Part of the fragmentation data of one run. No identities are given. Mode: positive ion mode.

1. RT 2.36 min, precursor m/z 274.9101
{258.194, 100}
{211.039, 68}
{257.151, 59}
{229.093, 55}
{215.051, 47}
{231.023, 38}
{151.198, 27}
{133.002, 26}
{148.929, 20}
{170.952, 20}
{170.162, 16}
{217.119, 14}
{233.918, 13}
{107.106, 12}
{212.099, 10}

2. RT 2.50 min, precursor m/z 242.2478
{225.127, 100}
{224.235, 83}
{162.989, 48}
{200.189, 44}
{198.938, 26}
{175.094, 20}
{198.053, 17}
{206.245, 14}
{141.157, 14}
{201.921, 13}
{210.177, 13}
{105.031, 11}
{71.977, 10}
{207.210, 9}
{226.223, 7}
{84.057, 7}
{214.252, 4}
{185.923, 4}
{89.039, 4}

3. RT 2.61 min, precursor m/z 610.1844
{355.070, 100}
{221.084, 32}
{281.050, 24}
{285.007, 14}
{400.985, 13}
{299.061, 11}
{415.033, 10}
{239.094, 9}
{449.955, 6}
{354.081, 6}
{251.770, 6}
{102.974, 6}
{447.812, 6}
{335.013, 6}
{91.006, 5}
{450.170, 5}
{107.928, 5}
{173.942, 5}
{262.834, 5}
{262.819, 5}

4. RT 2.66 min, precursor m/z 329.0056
{98.984, 100}
{174.993, 26}
{176.989, 17}
{164.920, 14}
{320.719, 6}
{162.071, 6}
{285.098, 6}
{206.971, 6}
{186.784, 6}
{92.123, 5}

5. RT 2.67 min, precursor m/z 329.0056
{252.941, 100}
{250.921, 44}
{311.231, 43}
{312.202, 12}
{269.191, 12}
{209.064, 8}
{177.026, 8}
{283.191, 8}
{273.264, 7}
{293.207, 7}
{297.204, 7}
{301.318, 7}
{175.089, 7}
{285.200, 6}
{284.203, 5}
{156.999, 4}
{294.253, 4}
{217.143, 4}
{98.972, 3}
{137.017, 3}
{241.146, 3}
{231.208, 3}
{89.085, 3}
{171.029, 3}
{303.262, 3}
{267.155, 3}
{271.163, 3}
{213.021, 2}

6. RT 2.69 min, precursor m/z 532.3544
{375.172, 100}
{431.234, 90}
{487.297, 33}
{532.355, 5}
{319.109, 4}

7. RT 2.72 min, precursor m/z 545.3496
{527.524, 100}
{536.809, 50}
{500.082, 18}
{489.424, 11}
{297.284, 9}
{537.416, 9}
{464.068, 8}
{411.992, 8}
{407.395, 7}
{471.472, 7}
{334.015, 7}
{288.957, 6}
{352.259, 6}
{373.182, 5}
{509.122, 5}
{333.270, 5}
{357.357, 4}
{276.298, 4}
{528.464, 4}
{411.332, 4}
{347.094, 4}
{482.430, 3}
{371.341, 3}
{284.199, 3}
{400.127, 3}
{390.313, 3}
{432.502, 3}
{272.064, 3}

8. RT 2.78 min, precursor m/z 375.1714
{319.109, 100}
{375.172, 59}
{263.047, 47}

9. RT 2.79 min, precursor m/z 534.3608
{433.241, 100}
{377.178, 93}
{376.175, 73}
{489.304, 50}
{432.238, 45}
{375.171, 19}
{534.359, 7}
{488.299, 7}
{431.235, 6}
{321.115, 4}
{263.034, 3}
{494.114, 3}
{320.113, 3}
{319.103, 2}
{283.011, 2}
{132.877, 2}
{309.829, 2}
{340.358, 2}
{115.956, 2}

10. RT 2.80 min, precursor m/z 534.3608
{489.370, 100}
{488.447, 51}
{433.285, 17}
{432.293, 13}
{487.424, 5}
{431.292, 3}

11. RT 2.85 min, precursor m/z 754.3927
{268.087, 100}
{737.460, 59}
{691.623, 16}
{719.581, 8}
{742.947, 6}
{613.815, 6}
{709.561, 5}
{675.106, 4}
{656.867, 4}
{745.598, 3}
{526.563, 3}
{701.513, 3}
{718.751, 2}
{677.571, 2}
{723.331, 2}
{732.007, 2}
{450.397, 2}
{455.079, 2}
{585.425, 2}
{641.655, 2}
{724.387, 2}
{711.203, 2}
{223.160, 2}

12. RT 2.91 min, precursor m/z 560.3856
{515.349, 100}
{543.301, 58}
{497.223, 58}
{542.273, 34}
{551.822, 20}
{487.444, 17}
{479.373, 15}
{525.255, 14}
{471.161, 8}
{549.408, 7}
{537.990, 6}
{517.498, 6}
{443.376, 6}
{417.256, 6}
{311.200, 5}
{253.220, 5}
{205.036, 4}
{451.337, 4}
{441.327, 4}
{297.196, 4}
{500.553, 4}
{439.386, 4}
{530.396, 4}
{399.328, 4}
{389.334, 4}
{365.354, 4}
{453.223, 4}
{199.193, 4}

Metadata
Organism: Homo sapiens
MS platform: LTQ Orbitrap Velos
Sample: method: lipidomics, positive mode; treatment: MERS-CoV delta4b mutant infection; time: 12 hours; material: Calu-3 2B4 cells
Project: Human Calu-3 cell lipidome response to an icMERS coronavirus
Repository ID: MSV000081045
